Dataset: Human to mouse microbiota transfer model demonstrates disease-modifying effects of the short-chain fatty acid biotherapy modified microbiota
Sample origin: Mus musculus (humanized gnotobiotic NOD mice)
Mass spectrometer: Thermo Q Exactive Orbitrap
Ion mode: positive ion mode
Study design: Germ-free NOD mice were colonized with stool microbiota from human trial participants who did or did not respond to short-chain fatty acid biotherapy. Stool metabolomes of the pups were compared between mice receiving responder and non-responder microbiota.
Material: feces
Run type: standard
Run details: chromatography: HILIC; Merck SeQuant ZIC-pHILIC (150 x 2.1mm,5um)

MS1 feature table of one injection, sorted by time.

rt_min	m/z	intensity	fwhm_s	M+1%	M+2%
10.85	236.073	4.1e5	23	-	-
10.85	396.051	2.7e5	16	-	-
10.85	356.205	2.1e5	15	-	-
10.85	129.066	1.4e5	29	-	-
10.85	274.936	1.4e5	34	-	-
10.86	117.055	6.1e5	17	-	-
10.86	153.041	5.9e5	15	-	-
10.86	248.150	5.0e5	14	-	-
10.86	334.050	3.8e5	17	-	-
10.86	161.096	3.1e5	289	-	-
10.86	88.076	2.9e5	13	-	-
10.86	343.307	2.5e5	85	-	-
10.86	379.184	2.2e5	10	-	-
10.86	445.165	2.0e5	12	-	-
10.86	236.181	1.8e5	39	-	-
10.86	564.016	1.5e5	16	-	-
10.88	130.087	6.8e5	13	-	-
10.88	535.202	4.6e5	9	-	-
10.88	340.217	3.9e5	59	-	-
10.88	418.033	2.6e5	14	-	-
10.88	110.035	2.5e5	15	-	-
10.88	542.033	2.3e5	17	-	-
10.88	458.025	1.5e5	9	-	-
10.88	440.830	1.2e5	7	-	-
10.90	174.039	6.3e5	19	-	-
10.90	557.184	5.7e5	10	40	-
10.90	479.193	4.0e5	12	-	-
10.90	331.113	3.8e5	18	-	-
10.90	268.152	2.9e5	11	-	-
10.90	679.452	1.8e5	7	-	-
10.90	166.975	1.6e5	40	-	-
10.90	145.097	1.5e5	60	-	-
10.90	149.118	1.4e5	17	-	-
10.90	456.353	1.4e5	7	-	-
10.90	240.143	1.4e5	15	-	-
10.90	238.144	1.4e5	28	-	-
10.90	236.084	1.3e5	15	-	-
10.90	155.118	1.2e5	10	-	-
10.90	315.159	1.1e5	17	-	-
10.91	152.047	5.2e5	6	-	-
10.91	268.134	4.7e5	17	-	-
10.91	237.196	3.8e5	89	-	-
10.91	212.137	3.1e5	6	-	-
10.91	373.259	1.8e5	24	-	-
10.91	328.056	1.8e5	18	-	-
10.91	340.340	1.7e5	11	-	-
10.91	212.176	1.6e5	25	-	-
10.91	150.027	1.6e5	22	-	-
10.91	152.010	1.6e5	10	-	-
10.91	290.885	1.3e5	56	-	-
10.91	173.129	1.2e5	20	-	-
10.91	313.072	1.2e5	11	-	-
10.93	100.112	2.8e5	19	-	-
10.93	212.015	1.5e5	41	-	-
10.93	523.997	1.2e5	11	-	-
10.93	350.039	1.2e5	10	-	-
10.94	413.791	1.2e5	9	-	-
10.94	171.105	1.1e5	20	-	-
10.96	257.064	3.8e5	13	-	-
10.96	152.040	3.2e5	16	-	-
10.96	171.066	2.5e5	12	-	-
10.96	171.121	1.2e5	13	-	-
10.96	178.072	1.1e5	29	-	-
10.96	158.118	9.0e4	12	-	-
10.97	217.071	3.1e5	12	-	-
10.97	212.068	2.2e5	10	-	-
10.97	357.283	1.4e5	8	-	-
10.97	105.954	9.6e4	9	-	-
10.99	252.108	5.4e5	11	-	-
10.99	212.134	3.0e5	9	-	-
10.99	222.149	2.9e5	17	-	-
10.99	199.061	2.6e5	13	-	-
10.99	202.013	1.6e5	13	-	-
10.99	203.956	1.2e5	19	-	-
10.99	153.019	9.8e4	9	-	-
10.99	158.166	9.7e4	20	-	-
11.01	126.078	2.3e5	13	-	-
11.01	160.097	2.3e5	61	-	-
11.01	100.112	2.3e5	10	-	-
11.01	392.288	1.6e5	19	-	-
11.01	362.023	1.4e5	24	-	-
11.01	208.170	1.1e5	9	-	-
11.02	146.081	2.1e5	17	-	-
11.02	778.830	1.5e5	4	-	-
11.02	262.143	1.2e5	28	-	-
11.02	127.087	1.0e5	28	-	-
11.02	111.044	9.3e4	14	-	-
11.04	340.303	2.5e5	8	-	-
11.04	340.226	2.1e5	28	-	-
11.04	100.039	1.9e5	86	-	-
11.04	372.250	1.5e5	16	-	-
11.04	702.496	1.4e5	23	-	-
11.04	182.154	1.1e5	18	-	-
11.05	212.079	4.0e5	29	-	-
11.05	165.087	1.6e5	10	-	-
11.05	340.328	1.5e5	7	-	-
11.05	246.134	1.4e5	78	-	-
11.05	130.958	9.3e4	9	-	-
11.07	120.066	3.0e5	15	-	-
11.07	187.069	2.1e5	14	-	-
